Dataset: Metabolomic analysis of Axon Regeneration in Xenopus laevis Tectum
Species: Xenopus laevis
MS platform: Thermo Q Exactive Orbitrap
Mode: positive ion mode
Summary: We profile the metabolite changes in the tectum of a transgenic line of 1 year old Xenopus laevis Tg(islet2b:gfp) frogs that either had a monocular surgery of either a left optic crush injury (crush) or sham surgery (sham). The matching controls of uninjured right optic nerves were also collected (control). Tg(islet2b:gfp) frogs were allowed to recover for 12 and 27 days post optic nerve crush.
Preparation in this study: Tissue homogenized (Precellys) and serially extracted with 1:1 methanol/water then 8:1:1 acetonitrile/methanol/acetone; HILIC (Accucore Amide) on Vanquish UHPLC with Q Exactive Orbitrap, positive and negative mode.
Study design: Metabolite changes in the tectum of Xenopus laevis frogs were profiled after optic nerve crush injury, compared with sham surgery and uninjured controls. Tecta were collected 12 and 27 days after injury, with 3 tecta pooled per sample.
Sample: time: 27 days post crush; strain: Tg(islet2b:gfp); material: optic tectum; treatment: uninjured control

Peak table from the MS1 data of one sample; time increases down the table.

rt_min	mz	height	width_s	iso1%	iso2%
6.50	318.2912	1.5e5	5	19	25
6.50	332.3300	1.4e5	6	22	-
6.50	222.1693	1.4e5	4	12	24
6.50	158.1536	1.4e5	4	9	-
6.50	337.1453	1.3e5	5	16	-
6.50	114.1277	1.1e5	5	9	-
6.50	329.3152	1.1e5	4	16	-
6.50	296.2423	1.0e5	4	16	-
6.50	300.3251	1.0e5	5	21	-
6.50	301.2840	1.0e5	4	20	-
6.50	139.1226	9.7e4	5	11	-
6.50	179.0348	9.7e4	4	-	-
6.50	168.1127	9.6e4	4	-	-
6.50	352.1814	9.5e4	4	26	-
6.50	114.1107	9.1e4	5	-	-
6.50	278.2318	8.8e4	4	11	-
6.59	102.1279	4.7e5	5	-	-
6.59	75.1003	4.1e5	4	1	-
6.59	97.0763	1.5e5	4	5	-
6.59	81.0452	1.1e5	4	-	-
6.59	102.0915	8.7e4	9	-	-
6.66	105.0424	9.2e5	4	10	-
6.68	146.9798	1.9e5	4	-	-
6.73	105.0424	1.1e6	8	9	-
6.83	273.1662	8.2e5	4	12	1
6.83	217.1040	4.3e5	4	9	-
6.83	215.1247	4.2e5	3	10	-
6.83	104.1071	3.4e5	3	6	-
6.83	232.1148	3.0e5	3	8	-
6.83	255.1557	2.6e5	3	12	-
6.83	256.2989	2.4e5	4	16	-
6.83	144.9817	2.2e5	3	5	53
6.83	304.2988	2.2e5	4	21	3
6.83	298.3094	1.9e5	4	21	-
6.83	202.1795	1.7e5	4	-	-
6.83	332.3299	1.4e5	4	-	-
6.83	210.1329	1.3e5	4	8	-
6.83	318.2911	1.1e5	4	19	35
6.83	173.0779	1.0e5	3	-	-
6.83	250.2004	1.0e5	3	13	-
6.83	79.9901	1.0e5	4	-	-
6.83	240.1797	9.3e4	3	10	-
6.83	138.1217	8.8e4	4	-	-
6.90	102.1279	3.9e5	4	-	-
6.90	83.0608	2.9e5	5	5	-
6.90	215.1247	1.8e5	4	9	-
6.90	144.9817	1.2e5	4	-	-
6.90	97.0762	9.0e4	5	-	-
6.92	273.1662	6.0e5	5	12	1
6.92	113.1073	4.5e5	5	6	-
6.92	313.1973	3.6e5	5	13	-
6.92	217.1040	2.2e5	5	8	-
6.92	111.0917	1.5e5	5	7	-
6.92	196.2054	1.4e5	5	-	-
6.92	256.2989	1.3e5	6	15	-
6.92	261.1299	1.2e5	6	10	-
6.92	118.1225	9.6e4	6	-	-
6.92	331.2078	8.9e4	5	18	-
6.92	255.1557	8.7e4	6	14	-
6.94	104.1071	4.4e5	8	7	-
6.94	304.2987	1.3e5	6	25	-
6.94	305.1559	1.0e5	6	12	-
6.94	332.3299	9.3e4	8	23	3
6.94	298.3094	9.2e4	6	21	-
6.96	232.1148	1.7e5	5	8	-
6.96	167.1538	8.8e4	4	9	-
7.04	167.1538	1.5e5	3	10	-
7.08	74.0969	2.5e5	4	-	-
7.10	167.1537	1.6e5	3	10	-
7.11	104.1071	1.2e5	4	6	-
7.15	105.0424	2.0e5	6	-	-
7.17	74.0969	3.0e5	5	-	-
7.22	105.0424	1.7e5	4	-	-
7.24	74.0969	2.3e5	3	-	-
7.27	74.0969	4.1e5	6	-	-
7.29	74.0969	5.4e5	9	5	-
7.29	104.1071	2.2e5	3	4	-
7.32	113.1073	1.6e5	6	-	-
7.46	113.1073	1.8e5	6	-	-
7.48	104.1071	3.0e5	4	4	-
7.48	83.0608	1.5e5	6	-	-
7.48	79.9901	9.1e4	6	3	10
7.53	105.0424	1.1e6	4	-	-
7.53	74.0969	7.6e5	12	-	-
7.53	83.0608	1.2e5	5	-	-
7.60	144.9817	1.1e5	10	-	-
7.67	104.1071	1.6e5	6	4	-
7.67	313.1973	1.3e5	36	16	1
7.67	83.0608	8.5e4	6	-	-
7.69	113.1073	1.6e5	7	-	-
7.71	105.0424	6.3e5	4	5	-
7.81	74.0969	3.8e5	6	-	-
7.88	104.1071	1.0e5	4	15	-
7.90	284.3301	6.7e5	5	20	2
7.90	273.1662	1.6e5	5	13	1
7.92	113.1073	2.8e5	5	6	-
7.92	83.0608	1.3e5	4	-	-
7.92	79.9901	1.1e5	4	-	-
7.92	102.0915	9.9e4	4	-	-
7.99	74.0969	3.6e5	7	-	-
8.06	74.0969	1.5e5	6	-	-
8.18	284.3302	5.1e5	4	20	2
8.18	113.1073	2.5e5	4	7	-
8.18	273.1663	1.4e5	4	13	-
8.18	83.0608	8.9e4	6	-	-
8.28	284.3300	3.8e5	4	20	2
8.28	113.1073	2.8e5	9	7	-
8.28	83.0607	1.3e5	4	-	-
8.28	79.9901	1.2e5	4	-	-
8.28	102.0915	1.0e5	4	-	-
8.28	273.1662	9.8e4	4	13	-
8.39	74.0969	2.3e5	5	-	-
8.39	104.1071	1.1e5	4	-	-
8.40	113.1073	1.0e5	5	-	-
8.46	105.0424	2.6e5	4	12	-
8.54	104.1071	1.4e5	3	-	-
8.54	284.3301	1.3e5	5	21	-
8.56	105.0424	5.9e5	3	4	-
8.56	113.1073	1.0e5	5	5	-
8.67	74.0969	9.8e4	3	-	-
8.74	284.3302	3.0e5	7	19	-
8.74	104.1071	2.1e5	4	5	-
8.75	105.0424	2.9e5	9	8	-
8.75	74.0969	1.3e5	7	11	-
8.88	74.0969	1.7e5	4	5	-
8.88	104.1071	8.8e4	4	-	-
8.96	284.3302	4.3e5	4	19	-
8.96	273.1663	1.1e5	4	12	-
9.00	104.1071	1.7e5	5	6	-
9.10	284.3302	3.1e5	3	20	-
9.10	113.1073	2.0e5	4	-	-
9.10	273.1663	8.4e4	3	12	-
9.15	74.0969	1.2e5	4	-	-
9.15	104.1071	8.9e4	6	-	-
9.21	105.0424	9.2e5	4	3	-
9.21	102.0915	9.9e4	5	6	-
9.21	79.9901	9.8e4	5	-	-
9.24	284.3301	4.3e5	5	19	2
9.24	74.0969	2.3e5	4	8	-
9.24	273.1662	1.2e5	5	15	-
9.24	241.0487	8.5e4	6	-	-
9.33	113.1074	2.0e5	3	6	-
9.33	284.3302	2.0e5	3	22	-
9.33	83.0608	1.0e5	3	-	-
9.33	79.9902	1.0e5	3	-	-
9.40	113.1073	1.8e5	4	-	-
9.40	284.3302	1.6e5	4	19	-
9.59	284.3302	2.4e5	3	19	-
9.61	83.0608	1.3e5	4	-	-
9.73	113.1073	1.4e5	3	6	-
9.73	284.3301	1.1e5	3	20	-
9.73	83.0608	8.9e4	4	-	-
10.01	284.3303	3.4e5	4	19	-
10.01	102.0915	2.3e5	4	-	-
10.01	79.9902	1.3e5	4	-	-
10.01	273.1664	1.3e5	4	13	-
10.01	208.0388	1.2e5	5	-	-
10.01	227.0333	9.7e4	4	-	-
10.01	111.0918	8.9e4	4	-	-
10.10	74.0969	1.2e5	4	4	-
10.10	104.1071	1.0e5	4	5	-
10.24	284.3303	4.5e5	3	20	-
10.24	83.0608	2.4e5	4	-	-
10.24	102.0915	2.3e5	4	-	-
10.24	273.1663	1.5e5	4	13	-
10.24	79.9902	1.5e5	4	-	-
10.24	208.0388	1.3e5	3	-	-
10.24	313.1975	1.1e5	4	15	-
10.24	227.0333	9.8e4	3	-	-
10.24	255.1559	8.7e4	3	-	-
10.32	83.0608	1.2e5	3	-	-
10.34	284.3302	2.7e5	3	20	-
10.34	273.1663	1.0e5	4	13	-
10.43	105.0424	1.1e5	4	-	-
10.52	284.3303	3.1e5	4	20	-
10.52	74.0969	3.0e5	4	-	-
10.52	208.0389	1.4e5	4	-	-
10.52	273.1664	1.3e5	4	14	-
10.52	313.1975	9.5e4	4	16	-
10.57	104.1071	3.1e5	3	5	-
10.57	113.1073	1.9e5	3	-	-
10.57	83.0608	1.8e5	4	-	-
10.57	102.0915	1.1e5	7	-	-
10.64	105.0424	8.4e4	4	-	-
10.69	284.3301	1.0e5	4	20	-
10.76	284.3302	2.5e5	4	20	-
10.76	273.1662	1.2e5	4	12	-
10.76	208.0387	1.1e5	4	-	-
10.76	313.1974	8.4e4	4	15	-
10.93	284.3302	3.1e5	4	20	-
10.93	74.0969	2.7e5	4	4	-
10.93	273.1663	1.4e5	4	14	-
10.93	102.0915	1.2e5	4	-	-
10.93	83.0608	1.2e5	4	-	-
10.93	208.0388	1.1e5	4	-	-
10.93	313.1974	9.8e4	4	14	-
10.93	111.0917	9.3e4	4	6	-
11.14	74.0969	5.4e5	4	5	-
11.14	284.3302	2.8e5	4	20	-
11.14	102.0915	2.7e5	4	-	-
